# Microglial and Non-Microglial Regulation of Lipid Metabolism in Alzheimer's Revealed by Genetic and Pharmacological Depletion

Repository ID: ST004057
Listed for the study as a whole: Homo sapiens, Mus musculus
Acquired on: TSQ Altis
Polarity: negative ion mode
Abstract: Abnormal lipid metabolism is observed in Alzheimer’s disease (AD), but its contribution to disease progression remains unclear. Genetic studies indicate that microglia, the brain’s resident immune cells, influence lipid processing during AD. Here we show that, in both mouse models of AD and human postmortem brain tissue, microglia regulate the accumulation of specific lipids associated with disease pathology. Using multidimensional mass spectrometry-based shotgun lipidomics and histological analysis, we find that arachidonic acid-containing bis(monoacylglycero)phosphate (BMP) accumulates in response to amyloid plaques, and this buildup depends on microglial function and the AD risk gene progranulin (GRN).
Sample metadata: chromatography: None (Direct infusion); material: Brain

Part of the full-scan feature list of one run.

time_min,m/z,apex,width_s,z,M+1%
0.29,991.3,2.0e4,10,-,-
0.31,714.4,1.1e5,21,-,-
0.31,698.4,7.0e4,20,-,-
0.31,831.4,6.9e4,10,-,-
0.31,705.4,5.3e4,19,-,-
0.31,616.7,4.2e4,6,-,-
0.31,997.2,4.2e4,14,-,-
0.31,916.5,3.8e4,13,-,-
0.31,970.9,2.6e4,14,-,-
0.32,798.5,1.3e5,15,-,-
0.32,693.7,1.1e5,12,-,-
0.32,741.5,7.9e4,10,-,-
0.32,786.1,7.3e4,7,-,-
0.32,691.9,5.7e4,14,-,-
0.32,640.7,5.6e4,13,-,-
0.32,737.2,5.5e4,15,-,-
0.32,656.1,5.0e4,14,-,-
0.32,677.5,4.7e4,22,-,-
0.32,646.0,4.7e4,12,-,-
0.32,898.1,3.6e4,11,-,-
0.32,971.5,3.2e4,20,-,-
0.32,950.1,3.1e4,10,-,-
0.33,759.5,9.8e4,31,-,-
0.33,867.5,5.4e4,13,-,-
0.33,829.2,5.4e4,5,-,-
0.33,654.1,5.2e4,5,-,-
0.33,605.4,4.6e4,11,-,-
0.33,854.8,3.9e4,8,-,-
0.33,960.9,2.7e4,4,-,-
0.35,783.5,1.4e5,14,-,-
0.35,761.4,1.1e5,12,-,-
0.35,637.9,5.8e4,31,-,-
0.35,644.2,5.7e4,10,-,-
0.35,640.3,5.6e4,22,-,-
0.35,624.3,5.3e4,12,-,-
0.35,610.3,5.2e4,14,-,-
0.35,932.3,4.6e4,38,-,-
0.35,899.6,4.2e4,26,-,-
0.35,917.4,4.2e4,15,-,-
0.35,918.8,4.1e4,6,-,-
0.35,907.0,3.8e4,5,-,-
0.35,993.3,3.4e4,7,-,-
0.36,785.0,9.2e4,8,-,-
0.36,607.1,6.3e4,15,-,-
0.36,711.4,6.3e4,15,-,-
0.36,707.3,6.1e4,16,-,-
0.36,651.2,5.6e4,16,-,-
0.36,620.9,5.4e4,15,-,-
0.36,852.5,5.0e4,18,-,-
0.36,960.4,4.4e4,28,-,-
0.36,625.5,4.0e4,13,-,-
0.36,957.2,3.7e4,20,-,-
0.37,601.9,7.1e4,14,-,-
0.37,616.2,5.3e4,9,-,-
0.37,672.1,5.1e4,18,-,-
0.37,615.0,5.0e4,5,-,-
0.37,650.2,4.9e4,23,-,-
0.37,642.9,4.6e4,20,-,-
0.37,633.8,4.6e4,19,-,-
0.37,991.8,4.5e4,8,-,-
0.37,637.6,4.0e4,6,-,-
0.37,874.8,4.0e4,13,-,-
0.37,895.0,3.9e4,9,-,-
0.37,915.1,3.5e4,12,-,-
0.37,947.4,3.3e4,21,-,-
0.37,981.5,3.1e4,6,-,-
0.39,896.6,5.0e4,20,-,-
0.39,944.5,4.9e4,18,-,-
0.39,949.2,3.8e4,15,-,-
0.39,933.0,3.6e4,8,-,-
0.39,982.0,3.4e4,32,-,-
0.39,988.7,3.2e4,12,-,-
0.40,664.1,7.8e4,24,-,-
0.40,741.0,6.3e4,6,-,-
0.40,695.4,5.3e4,14,-,-
0.40,908.1,4.7e4,4,-,-
0.40,652.1,4.5e4,25,-,-
0.40,650.6,3.9e4,14,-,-
0.41,799.5,9.5e4,15,-,-
0.41,676.1,9.2e4,6,-,-
0.41,866.5,9.2e4,29,-,-
0.41,633.0,7.0e4,22,-,-
0.41,670.3,6.7e4,11,-,-
0.41,659.7,6.3e4,7,-,-
0.41,874.4,5.9e4,25,-,-
0.41,705.6,5.7e4,7,-,-
0.41,979.0,4.6e4,8,-,-
0.41,892.3,4.4e4,13,-,-
0.41,974.3,4.1e4,6,1,69
0.41,942.5,4.0e4,21,-,-
0.43,732.5,9.7e4,22,1,49
0.43,631.2,8.5e4,30,-,-
0.43,619.5,7.0e4,7,-,-
0.43,623.8,6.8e4,6,-,-
0.43,648.8,6.1e4,10,-,-
0.43,907.5,5.9e4,7,-,-
0.43,713.4,5.7e4,25,-,-
0.43,868.1,4.8e4,8,-,-
0.43,662.4,4.7e4,13,-,-
0.43,653.7,4.3e4,9,-,-
0.43,923.0,4.0e4,3,-,-
0.43,986.9,3.7e4,12,-,-
0.43,952.0,3.6e4,14,-,-
0.43,934.0,2.9e4,10,-,-
0.44,827.4,6.5e4,6,-,-
0.44,627.2,6.5e4,7,-,-
0.44,655.2,5.8e4,3,-,-
0.44,629.2,5.1e4,16,-,-
0.44,638.9,5.1e4,15,-,-
0.44,706.8,4.7e4,14,-,-
0.44,993.0,4.4e4,8,1,64
0.44,970.5,4.2e4,9,-,-
0.44,611.6,3.2e4,11,-,-
0.45,735.5,6.5e4,9,-,-
0.45,782.0,5.7e4,5,-,-
0.45,902.3,4.8e4,25,-,-
0.45,668.9,4.6e4,8,-,-
0.45,664.3,4.1e4,8,-,-
0.45,995.5,3.2e4,10,-,-
0.47,758.4,8.9e4,10,-,-
0.47,854.4,7.9e4,35,-,-
0.47,619.1,6.7e4,13,-,-
0.47,660.0,6.3e4,13,-,-
0.47,787.2,6.2e4,6,-,-
0.47,640.8,4.4e4,8,-,-
0.47,629.5,3.9e4,6,-,-
0.48,683.8,9.4e4,11,-,-
0.48,661.6,6.9e4,13,-,-
0.48,984.1,5.5e4,8,-,-
0.48,891.2,4.8e4,19,-,-
0.48,943.0,4.6e4,9,-,-
0.48,897.6,4.5e4,25,-,-
0.48,697.9,4.3e4,6,-,-
0.48,958.5,4.0e4,10,-,-
0.48,941.8,4.0e4,21,-,-
0.49,693.6,1.0e5,3,-,-
0.49,612.1,5.9e4,22,-,-
0.49,958.2,5.3e4,10,-,-
0.49,628.5,4.9e4,24,-,-
0.49,997.8,3.3e4,6,-,-
0.49,983.0,3.2e4,9,-,-
0.51,878.7,7.2e4,13,-,-
0.51,623.4,6.2e4,10,-,-
0.51,731.9,5.5e4,11,-,-
0.51,971.4,5.4e4,7,-,-
0.51,872.8,4.9e4,8,-,-
0.52,862.6,1.2e5,44,-,-
0.52,825.6,6.9e4,18,-,-
0.52,910.1,6.1e4,14,-,-
0.52,615.3,5.8e4,24,-,-
0.52,639.4,5.5e4,21,-,-
0.52,669.3,5.1e4,16,-,-
0.52,989.9,5.0e4,21,-,-
0.52,616.5,4.8e4,8,-,-
0.52,927.1,3.6e4,5,-,-
0.52,641.6,3.3e4,8,-,-
0.52,955.8,2.9e4,7,-,-
0.53,845.5,1.2e5,28,-,-
0.53,655.0,6.8e4,10,1,47
0.53,695.6,6.3e4,4,-,-
0.53,665.1,5.7e4,21,-,-
0.53,645.9,5.6e4,17,-,-
0.53,697.4,5.6e4,27,-,-
0.53,670.0,5.5e4,27,-,-
0.53,814.2,5.3e4,6,-,-
0.53,644.2,5.2e4,8,-,-
0.53,715.0,4.9e4,10,-,-
0.53,929.0,4.6e4,4,-,-
0.53,881.0,4.5e4,6,-,-
0.53,919.7,4.0e4,16,-,-
0.53,970.9,3.4e4,9,-,-
0.53,977.7,3.0e4,11,-,-
0.55,672.0,7.6e4,9,-,-
0.55,890.5,7.6e4,18,-,-
0.55,637.0,7.1e4,26,-,-
0.55,682.4,6.4e4,20,-,-
0.55,828.5,6.4e4,31,-,-
0.55,620.6,6.2e4,3,-,-
0.55,882.0,6.1e4,3,-,-
0.55,966.5,6.0e4,21,-,-
0.55,622.6,4.4e4,6,-,-
0.55,988.4,3.5e4,9,-,-
0.56,786.5,1.3e5,8,-,-
0.56,781.5,8.4e4,40,-,-
0.56,677.0,6.1e4,14,-,-
0.56,603.7,6.0e4,12,-,-
0.56,952.6,5.2e4,27,1,63
0.56,913.7,3.7e4,17,-,-
0.56,910.8,3.0e4,6,-,-
0.56,905.7,3.0e4,9,-,-
0.57,755.5,1.2e5,29,-,-
0.57,683.0,7.8e4,10,-,-
0.57,654.0,6.4e4,5,-,-
0.57,697.0,5.8e4,18,-,-
0.57,691.1,5.4e4,24,-,-
0.57,902.6,5.4e4,5,-,-
0.57,881.5,5.4e4,24,-,-
0.57,618.7,4.7e4,7,-,-
0.57,938.0,4.5e4,11,-,-
0.57,925.0,3.8e4,8,-,-
